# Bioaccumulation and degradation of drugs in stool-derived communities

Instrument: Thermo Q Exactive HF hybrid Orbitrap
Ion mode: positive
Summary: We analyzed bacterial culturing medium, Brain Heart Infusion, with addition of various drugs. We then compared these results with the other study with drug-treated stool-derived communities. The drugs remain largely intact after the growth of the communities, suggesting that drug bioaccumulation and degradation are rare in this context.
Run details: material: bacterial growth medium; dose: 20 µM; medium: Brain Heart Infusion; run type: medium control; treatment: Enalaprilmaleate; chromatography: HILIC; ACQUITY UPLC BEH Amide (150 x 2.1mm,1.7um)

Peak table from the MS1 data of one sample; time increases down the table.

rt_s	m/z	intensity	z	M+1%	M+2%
103	67.2762	6.7e5	-	-	-
103	99.0139	3.3e5	-	-	-
104	83.0608	3.6e6	-	-	-
104	128.1071	3.3e6	-	-	-
104	160.1080	2.0e6	-	-	-
104	201.0870	1.4e6	-	-	-
104	589.1198	1.4e6	-	-	-
104	213.0870	1.1e6	-	-	-
104	313.1435	9.8e5	-	-	-
104	144.1131	5.9e5	-	-	-
104	125.1074	5.6e5	-	-	-
104	242.1175	5.5e5	-	-	-
104	213.1346	5.3e5	-	-	-
104	222.0850	4.7e5	-	-	-
104	130.0500	3.5e5	-	-	-
104	522.1028	2.0e6	1	20	-
104	245.1283	8.9e5	-	-	-
104	67.2771	4.9e5	-	-	-
104	251.1757	4.6e5	-	-	-
104	110.5220	4.3e5	-	-	-
105	98.5123	3.2e6	-	-	-
105	268.1305	1.1e6	-	-	-
105	296.0327	9.7e5	-	-	-
105	77.0394	3.6e5	-	-	-
105	210.0585	3.6e5	-	-	-
105	103.1314	1.5e6	-	-	-
105	268.1883	1.2e6	-	-	-
105	186.1237	1.0e6	-	-	-
105	261.1445	9.6e5	-	-	-
105	113.7237	5.5e5	-	-	-
105	89.5072	5.3e5	-	-	-
105	327.0080	4.1e5	-	-	-
105	100.0873	3.8e5	-	-	-
105	230.1441	3.6e6	-	-	-
105	116.1435	2.6e6	-	-	-
105	435.0820	2.4e6	-	-	-
105	195.1605	1.1e6	-	-	-
105	104.0697	1.1e6	-	-	-
106	136.0482	1.4e6	-	-	-
106	440.1088	1.3e6	-	-	-
106	127.0868	8.4e5	-	-	-
106	635.1611	7.2e5	-	-	-
106	113.7258	1.8e6	-	-	-
106	158.0271	1.5e6	-	-	-
106	255.0174	1.3e6	-	-	-
106	327.0498	9.8e5	-	-	-
106	269.1860	9.6e5	-	-	-
106	246.1702	6.3e5	-	-	-
106	123.0916	4.8e5	-	-	-
107	141.0006	9.3e5	-	-	-
107	89.0424	3.8e6	-	-	-
107	106.0688	3.5e6	-	-	-
107	102.0916	3.1e6	-	-	-
107	292.1292	8.9e5	-	-	-
107	164.0568	6.2e5	-	-	-
107	181.9882	6.0e5	-	-	-
108	103.8093	2.4e6	-	-	-
108	170.1289	8.5e5	-	-	-
108	85.0846	8.4e5	-	-	-
108	60.0814	1.9e6	-	-	-
108	312.1917	1.6e6	-	-	-
108	97.9691	1.0e6	-	-	-
109	104.4075	1.2e6	-	-	-
109	148.1139	6.6e5	-	-	-
109	207.2068	3.8e6	-	-	-
109	328.9155	9.6e5	-	-	-
109	247.1188	8.2e5	-	-	-
109	188.1281	4.2e6	1	14	-
109	81.0339	2.9e6	-	-	-
109	112.0870	9.5e5	-	-	-
109	168.0962	8.6e5	-	-	-
110	103.8103	3.6e6	3	21	-
110	104.4055	3.5e6	-	-	-
110	202.1227	7.4e5	-	-	-
110	224.0117	6.2e5	-	-	-
110	168.1214	5.0e5	-	-	-
110	251.1754	1.9e6	-	-	-
110	147.1128	6.8e5	-	-	-
110	273.1444	6.6e5	-	-	-
110	289.0119	5.3e5	-	-	-
111	114.0914	1.3e6	-	-	-
111	156.1020	8.3e5	-	-	-
111	206.1024	6.3e5	-	-	-
111	149.0234	5.0e5	-	-	-
111	272.1606	4.4e5	-	-	-
111	85.0764	3.8e6	-	-	-
111	89.1158	8.5e5	-	-	-
111	175.1193	6.7e5	-	-	-
111	270.0950	6.0e5	-	-	-
111	179.1180	5.5e5	-	-	-
111	154.1056	4.7e5	-	-	-
111	485.3080	4.4e5	-	-	-
111	186.0761	2.2e6	-	-	-
111	214.1186	2.1e6	-	-	-
111	180.1019	1.6e6	-	-	-
111	208.1809	1.2e6	-	-	-
111	285.1599	9.8e5	-	-	-
111	390.1759	9.4e5	-	-	-
111	158.1540	3.7e5	-	-	-
112	230.1024	4.5e6	1	11	-
